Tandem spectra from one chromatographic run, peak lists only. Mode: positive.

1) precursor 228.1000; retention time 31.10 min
Mass|INTENSITY
210.1487|100.0
211.2294|57.2
170.1620|49.1
209.2183|32.0
182.1850|28.4
168.1041|25.6
187.0609|20.7
185.2045|16.7
175.1960|12.6
167.1624|9.2
135.1742|6.6
213.1624|4.5
157.1687|4.4
211.9277|4.0
142.1204|3.4
199.0958|3.0
116.1267|3.0
191.2180|2.9
107.0919|2.7
153.1474|2.5
119.1293|2.4
133.1452|2.1

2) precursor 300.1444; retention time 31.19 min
Mass|INTENSITY
283.2263|100.0
282.2468|99.0
199.0748|57.0
200.1183|31.5
240.2227|18.9
265.0893|11.5
239.2490|9.9
242.1519|9.4
258.2161|9.2
254.2773|7.0
243.2053|6.6
168.0631|6.4
264.3270|6.0
241.1785|4.6
171.2211|4.6
225.2656|4.3
125.1373|4.0
268.2470|4.0
273.2822|3.9
83.0952|2.7
255.1287|2.6
128.0336|2.5

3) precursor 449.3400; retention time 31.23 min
Mass|INTENSITY
431.3902|100.0
335.1800|51.5
389.1488|33.1
432.3040|24.2
391.2656|24.0
290.2058|19.6
291.1763|16.7
142.1884|16.5
430.4522|16.0
369.3413|13.5
309.2589|13.3
361.3956|12.4
319.3081|11.9
405.3815|11.8
413.4582|11.5
403.2408|11.1
387.3279|8.0
364.2148|8.0
239.2237|7.9
99.1189|7.8
367.2125|7.5
407.4545|7.4

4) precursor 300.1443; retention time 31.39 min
Mass|INTENSITY
283.1233|100.0
282.1518|62.0
199.0107|48.0
200.0189|32.2
240.1338|23.7
264.1752|9.9
212.1958|9.4
254.3020|8.4
265.2066|8.3
273.3380|7.8
244.1344|7.7
211.1313|7.5
241.1454|7.2
169.0059|7.1
258.2030|6.4
237.1395|6.1
272.2566|6.0
281.2013|5.8
243.0393|5.8
239.1508|5.5
225.1763|5.2
238.1781|5.0

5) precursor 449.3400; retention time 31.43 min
Mass|INTENSITY
221.0558|100.0
335.1222|43.7
133.0854|32.9
115.0751|28.1
389.1947|27.0
337.2367|26.9
346.3068|22.1
361.2026|19.6
431.3862|19.4
369.2967|17.9
431.3101|16.8
275.2314|16.7
431.2839|16.6
311.2560|15.3
327.1700|15.2
123.0421|14.2
210.1302|13.7
287.0312|12.6
361.2620|11.5

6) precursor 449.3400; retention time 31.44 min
Mass|INTENSITY
431.2951|100.0
335.0959|40.2
389.1473|34.1
432.2311|22.3
391.2184|20.8
141.1130|19.4
291.1149|19.1
290.0915|15.9
142.1325|15.1
413.1461|14.5
361.2162|13.7
239.0783|12.5
309.1815|11.1
369.2986|10.7
367.1902|8.9
349.2113|8.6
405.1100|7.9
375.1395|7.7
403.4248|7.3
133.0128|7.2
319.2429|7.1
364.1814|6.4

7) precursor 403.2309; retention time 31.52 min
Mass|INTENSITY
283.3228|100.0
329.1394|27.7
284.3135|24.3
385.2975|12.7
384.3212|4.1
361.2353|3.6
386.2836|3.3
273.1561|2.2
343.3158|2.1

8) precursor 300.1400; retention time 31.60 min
Mass|INTENSITY
283.1660|100.0
282.1580|69.7
199.0673|52.9
200.0381|28.3
240.1660|17.7
239.2685|14.4
254.1789|12.5
264.2807|9.9
281.3525|9.7
241.2546|8.2
95.1115|7.7
244.1460|7.2
169.1885|6.9
255.2286|6.8
215.0629|6.5
257.0232|6.0
222.2292|5.6
224.1879|5.5
272.2208|4.8
183.1031|4.8
242.2146|4.7
259.1245|4.5

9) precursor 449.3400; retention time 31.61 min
Mass|INTENSITY
431.3134|100.0
389.2111|40.8
335.0668|35.5
432.2638|22.5
291.1924|22.0
391.2063|21.4
369.3416|21.1
141.0770|20.0
430.4251|17.7
142.1459|16.9
413.2989|14.4
239.2101|12.7
361.2925|12.7
290.1662|12.7
289.2016|12.3
309.2258|12.0
403.3719|11.9
405.2860|11.8
308.2603|10.9
387.4250|9.6
371.2389|9.3
99.1292|8.3

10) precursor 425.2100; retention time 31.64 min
Mass|INTENSITY
365.2489|100.0
407.3535|60.9
408.3326|21.5
406.3596|18.0
295.1888|15.0
367.2423|11.0
337.2298|9.8
389.3351|7.7
281.2608|7.1
343.2022|6.9
239.2084|6.8
364.3634|6.7
311.1997|6.4
383.2710|6.3
323.2874|6.2
351.3196|6.1
369.1899|6.1
325.2107|6.0
381.2848|5.9
237.2025|5.7
379.3426|5.6
253.1650|5.5

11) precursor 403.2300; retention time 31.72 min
Mass|INTENSITY
283.2904|100.0
329.1277|27.0
284.2785|21.1
385.3351|10.3
384.3014|6.3
361.2822|3.3
343.0114|3.1
273.0604|3.0
386.2517|2.2

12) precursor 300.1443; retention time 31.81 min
Mass|INTENSITY
282.1239|100.0
283.2107|98.4
199.0687|55.5
200.1599|28.7
240.2404|19.1
256.2226|8.3
254.2369|8.0
241.1448|7.5
258.2878|7.5
211.2283|7.0
242.2677|6.8
243.2506|6.8
244.1450|6.4
257.2019|6.1
263.7913|4.5
225.2311|4.3
255.2466|3.8
168.1110|3.7
123.0636|3.7
265.2624|3.7
169.1549|3.5
208.1713|3.1

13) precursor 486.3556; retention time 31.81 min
Mass|INTENSITY
283.2641|100.0
311.2966|88.9
343.2159|50.4
401.2522|49.8
108.0328|44.0
462.8437|41.0
90.8904|40.9
119.1132|40.2
106.0497|39.1
257.7430|35.8
215.1243|35.5
332.9142|33.9

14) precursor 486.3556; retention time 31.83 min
Mass|INTENSITY
399.2574|100.0
469.3844|46.7
468.4331|45.1
426.2830|19.5
400.9885|17.5
451.2934|14.5
467.4547|13.3
428.1972|9.5
441.3310|6.8
423.1036|6.1
440.4327|5.7
450.2607|5.6
283.2285|5.4
329.2361|5.0
397.4312|5.0
425.2773|4.8
413.4298|4.5
444.3125|4.3
370.1782|4.0
412.3781|3.8
442.2988|3.6
356.3181|3.5

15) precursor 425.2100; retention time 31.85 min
Mass|INTENSITY
365.1719|100.0
407.2742|56.8
408.3006|20.5
366.9972|15.6
406.2985|13.4
295.2072|11.5
281.1560|7.7
337.2030|7.2
389.3076|7.2
369.1992|6.8
123.0796|6.5
279.0235|6.4
343.2136|5.9
351.2381|5.7
237.1477|5.5
383.3277|5.3
363.2526|5.1
381.0622|4.9
137.0928|4.8
223.1854|4.7
267.1559|4.6
379.3130|4.6

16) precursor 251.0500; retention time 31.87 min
Mass|INTENSITY
233.1698|100.0
175.0607|48.3
117.0867|27.1
191.1490|27.1
133.1710|24.5
215.2574|23.2
123.1456|19.3
209.1336|17.3
223.2438|10.0
205.2319|9.3
234.0392|8.3
149.0849|7.3
167.0397|6.9
109.1228|5.8
121.1597|4.9
163.1299|4.6
153.1304|3.5
179.1501|2.4
81.0886|2.3
151.1531|2.2
169.1427|2.1

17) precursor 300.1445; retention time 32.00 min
Mass|INTENSITY
283.1012|100.0
282.1804|76.8
199.1281|45.6
200.0627|26.6
240.1761|23.0
258.2355|11.8
256.2617|8.5
264.2759|7.7
257.2890|6.9
223.1831|6.7
154.1646|6.4
244.1754|6.3
241.0011|5.9
170.2212|5.7
211.0479|5.7
225.2630|4.9
265.1721|4.8
215.0808|4.7
283.7082|4.4
214.0908|3.2
273.3207|3.2
268.3143|3.2

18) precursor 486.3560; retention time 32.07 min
Mass|INTENSITY
255.2312|100.0
283.2638|96.8
311.2950|79.2
446.9169|66.1
343.2234|60.7
106.0496|49.0
190.1389|48.1
401.1582|47.2
187.0959|44.5
93.0554|41.5
354.1954|41.4
163.8608|40.7
228.8008|39.1
228.7868|36.4

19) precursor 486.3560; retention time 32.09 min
Mass|INTENSITY
399.2284|100.0
468.3734|50.5
469.3344|46.7
401.1632|22.1
467.5598|13.6
428.2607|9.9
398.3986|7.7
426.3560|7.4
451.3040|7.3
283.3249|6.0
442.4440|5.6
255.1761|4.8
440.2592|4.2
355.2657|4.1
329.3012|3.8
339.3488|3.7
423.1800|3.5
315.1356|3.3
169.0938|3.3
343.1920|3.2
427.1751|3.1
409.2784|2.9

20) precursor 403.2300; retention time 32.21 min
Mass|INTENSITY
283.2863|100.0
329.1723|24.5
284.2520|20.7
385.2601|10.8
384.3181|3.9
361.2755|3.6
386.1508|2.8
343.2670|2.6
273.1646|2.2
345.2375|2.0

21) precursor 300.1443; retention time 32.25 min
Mass|INTENSITY
283.1591|100.0
282.0852|76.5
199.0395|46.2
200.0757|26.2
240.1443|18.7
254.1001|11.2
258.1622|10.4
239.1877|9.8
272.1458|9.0
259.0433|6.9
168.1540|6.8
242.1346|6.5
212.1066|6.4
265.1196|5.4
238.2355|5.1
255.1797|4.9
237.2873|4.9
273.2780|4.1
271.3172|4.0
264.0583|4.0
225.1103|3.8
196.0526|3.8

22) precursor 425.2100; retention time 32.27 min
Mass|INTENSITY
365.1330|100.0
407.3420|59.4
408.2962|24.3
367.2023|15.7
406.3998|14.2
295.1200|12.6
311.0494|9.5
337.2216|8.5
281.2166|8.4
366.2171|6.2
381.3181|6.0
267.1286|5.9
379.3306|5.9
389.3708|5.6
339.8110|5.6
237.1215|5.5
321.2185|5.3
123.0574|5.1
343.3344|4.8
351.2469|4.7
181.1137|4.6
323.2447|4.5

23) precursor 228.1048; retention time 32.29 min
Mass|INTENSITY
211.2701|100.0
170.0427|61.0
193.2413|55.0
187.1103|44.7
209.2620|43.9
182.1574|39.5
175.0912|30.2
167.9510|28.2
192.2041|20.4
186.1285|16.8
200.2275|16.0
199.2407|13.7
172.1315|11.3
155.0854|10.2
205.2023|10.0
142.1687|9.9
166.1766|9.8
165.1035|7.9
127.1403|7.6
132.0440|7.0
191.1489|5.3
123.1502|4.8

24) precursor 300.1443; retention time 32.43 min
Mass|INTENSITY
283.1676|100.0
282.2276|84.3
199.1193|47.1
240.0271|28.3
200.0465|22.5
254.0712|17.1
258.2125|15.9
264.2788|10.6
243.1909|9.9
281.3276|9.8
211.1792|8.8
226.1920|7.9
169.1688|7.8
272.2603|7.7
225.1949|7.3
265.1967|5.8
241.1520|5.8
257.1294|5.5
223.0294|5.3
259.0307|5.2
156.9952|4.8
262.8424|4.8

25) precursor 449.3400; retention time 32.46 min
Mass|INTENSITY
335.1230|100.0
221.0546|98.3
133.0857|32.9
115.0749|29.2
109.1008|26.3
391.3651|24.2
361.2029|22.3
431.3152|22.1
389.1988|22.0
369.3014|21.5
389.1594|21.2
346.3080|20.7
95.0847|20.7
431.3922|19.7
169.0871|19.4
201.2408|18.8
123.0410|15.9
390.7005|15.4
353.9747|15.0
431.2237|14.7
268.1206|13.9
90.0348|13.4

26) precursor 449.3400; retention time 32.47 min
Mass|INTENSITY
431.3412|100.0
449.3348|67.3
335.1005|42.8
389.1316|42.7
432.2577|27.4
391.2796|27.0
291.1788|22.5
403.2566|18.3
369.3644|16.9
142.1844|16.4
290.1602|15.0
141.0989|14.3
361.3703|11.9
367.2074|11.5
289.1680|10.7
85.0631|10.4
319.1297|10.2
239.0959|9.9
405.2082|9.8
349.0896|9.5
387.1808|9.4
308.2770|8.2

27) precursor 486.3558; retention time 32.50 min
Mass|INTENSITY
399.2154|100.0
469.2536|53.9
468.3495|46.0
401.1393|21.5
426.1913|20.7
451.2974|12.0
428.2328|10.2
450.4668|5.6
427.2988|5.1
283.2380|4.9
442.1571|4.6
311.3409|4.3
356.1324|3.9
255.2381|3.9
423.1464|3.8
424.3913|3.8
367.4108|3.6
440.4080|3.6
396.4761|3.5
355.1893|3.5
458.3825|3.0
398.2492|2.9

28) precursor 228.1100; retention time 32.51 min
Mass|INTENSITY
211.2013|100.0
210.1293|94.5
170.1816|62.5
182.1034|36.2
168.0278|34.9
193.0999|32.1
187.0544|28.9
209.1924|25.8
186.0675|25.4
192.2160|21.3
169.0851|19.1
184.2001|18.4
191.2208|14.5
200.0308|9.0
127.1296|8.7
201.1225|8.0
129.0690|8.0
205.0276|8.0
72.0811|7.8
156.1827|7.3
171.2240|7.2
124.1433|5.8

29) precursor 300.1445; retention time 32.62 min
Mass|INTENSITY
283.1889|100.0
282.0693|87.8
199.1526|52.1
200.1150|21.6
240.1139|19.8
258.2733|12.5
265.2110|10.2
211.2072|9.9
264.0795|9.8
239.2917|8.6
256.1711|7.8
212.2056|7.5
101.1399|7.2
272.3030|7.1
254.2157|5.2
222.7872|4.1
177.1426|4.0
230.2405|3.9
195.1111|3.7
182.1185|3.5
151.1980|3.4
99.1053|3.3

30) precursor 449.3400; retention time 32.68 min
Mass|INTENSITY
431.3323|100.0
335.1436|37.5
389.3156|29.7
291.2393|22.4
432.2677|20.8
369.3719|18.8
141.1372|18.4
290.2045|17.0
413.2554|15.9
239.1409|15.1
142.1068|14.7
391.3711|13.5
319.0781|13.2
430.3764|11.2
361.3491|10.9
390.7460|10.7
308.2383|9.8
403.4360|9.7
289.1227|9.6
367.1945|9.5
405.3324|9.3
309.1991|8.9

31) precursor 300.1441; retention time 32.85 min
Mass|INTENSITY
283.1619|100.0
282.1920|81.9
199.1268|52.6
200.1605|36.3
240.1685|18.8
258.1512|16.5
254.2888|14.3
265.1949|9.0
241.2942|8.8
264.1290|7.9
243.1911|7.0
242.2502|6.7
142.8495|6.2
253.3101|5.9
195.1709|5.3
228.2453|5.0
182.0284|4.6
187.0348|4.5
239.1218|4.3
255.2537|4.2
244.1299|4.0
202.1876|3.6

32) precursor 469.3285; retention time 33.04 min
Mass|INTENSITY
451.3362|100.0
452.3349|48.1
329.1526|45.3
409.2208|22.0
450.4087|12.7
339.1515|10.6
381.1134|9.2
213.0427|8.1
427.3467|8.0
411.2516|5.5
253.1619|4.9
433.3018|4.9
395.2752|4.8
267.0757|4.5
384.2189|4.4
225.0742|4.4
171.0728|4.3
123.0040|4.2
423.3844|4.2
209.2449|3.9
337.2535|3.6
157.1377|3.6

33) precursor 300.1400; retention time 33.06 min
Mass|INTENSITY
283.1425|100.0
282.1854|88.2
199.0192|82.9
200.1537|45.0
240.1676|29.3
254.2648|14.8
256.2285|12.8
238.1514|12.7
239.2992|10.9
225.2374|10.6
281.1974|10.2
265.2227|9.4
241.1494|8.9
211.1524|7.8
223.2105|7.7
242.1231|7.5
187.0959|7.1
264.2311|7.0
244.2574|6.9
168.1557|6.8
258.1404|5.8
255.2308|5.5

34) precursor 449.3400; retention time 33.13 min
Mass|INTENSITY
431.3792|100.0
335.1882|40.7
389.2562|32.1
291.1501|18.8
432.3174|18.1
369.3947|16.4
141.1562|16.1
391.2699|14.1
430.5027|13.3
361.3055|13.1
413.4284|12.8
290.2047|12.0
309.2948|11.9
239.1417|9.9
403.2562|9.8
405.2454|9.2
289.2203|8.9
299.3387|8.4
349.2465|7.6
319.0908|7.5
133.1146|7.2
308.2573|6.8

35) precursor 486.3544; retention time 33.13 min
Mass|INTENSITY
283.2634|100.0
343.1299|72.9
255.2322|72.2
265.1415|69.9
329.1684|62.1
343.2231|54.1
401.1584|48.1
109.1012|46.4
301.8622|44.8
282.2717|44.2
226.9765|41.8
93.9268|38.5
421.0397|35.3
351.1811|35.3

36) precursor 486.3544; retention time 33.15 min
Mass|INTENSITY
399.1806|100.0
469.3736|46.0
468.3640|40.2
401.1335|13.1
426.2570|12.8
467.5337|11.6
451.1957|9.8
477.5784|8.0
428.1213|6.4
283.1102|6.0
400.1046|4.9
442.3512|4.7
450.2368|4.5
312.1650|4.4
411.2282|3.8
365.4185|3.7
183.1180|3.3
405.2937|3.3
455.8739|3.3
443.2676|3.2
441.3672|3.1
409.2762|2.9

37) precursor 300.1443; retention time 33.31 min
Mass|INTENSITY
283.1320|100.0
199.0746|71.3
282.1908|69.0
240.1265|34.3
200.1405|29.0
254.3079|14.9
169.2126|10.7
272.1630|9.7
265.2250|7.6
300.1448|7.3
255.3175|7.1
211.1250|6.9
225.1369|6.3
212.2683|5.4
143.1077|5.1
170.1346|4.4
242.1894|4.4
256.1803|4.2
195.1180|4.2
168.1772|4.1
264.1822|4.0
220.1981|3.7

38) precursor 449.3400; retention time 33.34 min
Mass|INTENSITY
431.3802|100.0
335.0854|43.0
389.2442|29.7
391.2257|21.5
432.2711|20.8
369.4111|16.4
430.4218|16.2
290.2606|15.5
141.1429|15.4
413.3537|15.2
239.1279|15.1
291.2033|15.1
142.1666|11.3
361.2760|10.9
405.1918|9.7
403.3127|8.9
319.1857|8.8
414.1702|8.1
349.2436|8.1
309.2171|7.7
388.4591|7.1
367.1967|6.8

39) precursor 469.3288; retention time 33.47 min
Mass|INTENSITY
451.3703|100.0
329.1555|48.7
452.3650|44.5
409.1411|28.9
411.2317|10.9
213.1327|9.8
339.2216|9.5
381.3354|7.1
427.3580|7.1
433.3237|6.6
351.1242|6.3
395.2308|5.5
387.2006|4.9
425.2146|4.3
209.1535|4.3
239.1285|4.2
423.2566|4.1
410.1422|4.0
295.1943|3.9
225.1415|3.7
157.1135|3.6
353.2012|3.5

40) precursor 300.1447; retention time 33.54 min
Mass|INTENSITY
283.1321|100.0
282.1640|85.8
199.0558|57.8
240.2008|23.1
200.0869|21.3
258.1324|14.4
254.1773|12.9
243.0845|10.8
242.1094|10.3
264.0200|9.9
244.0735|9.1
143.0989|7.8
273.2646|7.7
281.1781|6.6
268.2203|6.1
239.0630|6.1
169.1221|6.0
265.2024|5.7
123.1221|4.3
225.2188|4.2
241.1642|4.2
256.2454|4.2

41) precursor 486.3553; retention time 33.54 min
Mass|INTENSITY
283.2619|100.0
343.1280|60.1
265.1409|49.4
311.2954|48.4
255.2320|47.4
329.1717|43.5
468.3694|33.0
297.2184|32.2
372.6872|32.0
187.1822|31.3
401.3328|30.5
221.1694|30.1
137.8626|27.7

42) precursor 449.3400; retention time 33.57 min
Mass|INTENSITY
431.3486|100.0
389.2324|44.1
335.1839|39.7
432.2530|26.7
291.2372|18.5
391.3052|18.1
430.4959|17.6
413.2890|16.6
290.2392|14.1
239.1748|13.0
142.1537|12.9
369.3732|11.2
403.3399|10.6
405.3448|10.2
349.3791|10.1
361.2629|10.1
309.3030|8.7
319.2350|8.2
387.3368|8.2
133.1569|7.3
363.4046|7.1
440.4990|7.1

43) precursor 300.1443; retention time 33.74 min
Mass|INTENSITY
283.1386|100.0
282.1660|91.7
199.1405|73.1
200.1372|33.0
240.1223|23.2
264.1578|14.1
254.3027|9.6
243.2518|9.5
211.2073|9.2
168.0839|9.0
265.2663|8.4
242.1289|7.5
143.1387|6.9
212.0219|6.1
239.1998|5.9
215.0308|5.6
272.0913|5.2
266.1366|4.3
280.0502|4.0
268.2094|3.5
196.1775|3.4
247.2071|3.4

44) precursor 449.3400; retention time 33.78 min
Mass|INTENSITY
221.0550|100.0
335.1237|73.7
115.0753|33.7
337.2303|27.2
389.2289|24.3
123.0420|24.1
133.0870|21.5
391.3659|21.4
149.0225|21.0
346.3092|18.5
361.2658|17.9
147.0034|17.5
319.1906|16.3
109.1022|15.5
431.3942|15.4
165.1962|13.7
381.3847|12.1
240.8251|10.7

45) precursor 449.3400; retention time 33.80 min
Mass|INTENSITY
431.2755|100.0
335.1353|38.3
389.2196|37.9
432.3275|20.9
391.2003|20.3
413.2401|17.4
239.0884|17.3
291.2139|17.1
290.1215|15.8
369.3289|13.2
309.2810|13.1
361.2200|11.5
289.0262|11.2
430.3680|10.8
405.3174|9.8
440.3906|9.3
349.3393|8.8
367.1716|8.7
403.4005|8.7
319.2332|8.0
407.2986|7.4
363.9491|7.4

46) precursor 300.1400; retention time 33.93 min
Mass|INTENSITY
283.1451|100.0
282.1750|83.7
199.1480|74.3
200.0640|37.2
240.0929|27.0
244.1491|12.1
265.2289|11.4
242.1446|11.2
254.1511|9.6
264.0993|9.4
258.2865|8.3
168.1964|7.3
281.2769|5.8
243.1927|5.2
223.0644|4.7
256.3064|4.6
241.1461|4.6
272.2186|4.5
214.9559|4.2
187.2101|3.9
220.1800|3.6
225.2604|3.5

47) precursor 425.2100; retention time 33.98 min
Mass|INTENSITY
365.2055|100.0
407.2836|51.8
408.4319|16.4
406.3149|12.6
295.0796|9.7
367.2132|9.2
389.2959|7.9
337.2607|7.4
379.3894|6.1
281.1785|5.9
123.1145|5.5
366.1328|5.1
351.2331|5.0
369.1534|4.6
267.2447|4.4
323.2597|4.3
343.2392|4.1
383.2456|3.8
209.1099|3.8
309.2006|3.6
175.1620|3.4
340.1481|3.4

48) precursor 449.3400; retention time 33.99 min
Mass|INTENSITY
431.3923|100.0
449.3430|73.0
335.1262|53.3
389.1132|50.4
430.7498|37.3
391.1713|34.8
432.2417|31.0
413.2456|28.4
141.1200|23.2
291.2075|19.0
290.1218|18.1
239.0805|17.7
369.2874|17.0
361.3215|16.0
142.1330|14.6
440.7227|14.1
405.3510|12.9
309.2935|12.7
349.2756|11.2
319.1794|10.9
364.3016|10.8
403.4635|8.9

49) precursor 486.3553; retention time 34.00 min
Mass|INTENSITY
283.2638|100.0
265.1413|92.7
343.2203|78.0
255.2343|75.1
351.1789|58.4
101.0584|54.0
105.8454|50.9
294.3124|48.1
343.1279|45.3
313.2382|43.9
202.1018|41.7
268.7654|41.5
249.2415|41.4

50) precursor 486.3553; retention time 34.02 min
Mass|INTENSITY
399.2326|100.0
469.2473|48.8
468.4122|39.5
401.2412|16.1
426.3290|14.5
467.4847|10.2
428.3472|10.2
450.2508|8.9
451.2735|7.7
423.1697|7.3
477.3535|5.1
441.3945|4.9
281.1108|4.5
478.0846|4.3
355.3343|3.7
458.4615|3.5
413.3161|3.4
369.3700|3.4
356.2262|3.3
400.3897|3.1
337.2135|2.9
444.3385|2.8

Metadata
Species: Homo sapiens
Mass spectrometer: LTQ Velos ETD
Study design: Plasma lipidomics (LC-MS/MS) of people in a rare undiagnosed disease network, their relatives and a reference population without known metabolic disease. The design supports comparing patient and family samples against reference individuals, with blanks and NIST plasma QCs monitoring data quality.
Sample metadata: method: LC-MS/MS lipidomics positive mode; material: blood plasma; clinical group: reference population, no known metabolic disease
Study: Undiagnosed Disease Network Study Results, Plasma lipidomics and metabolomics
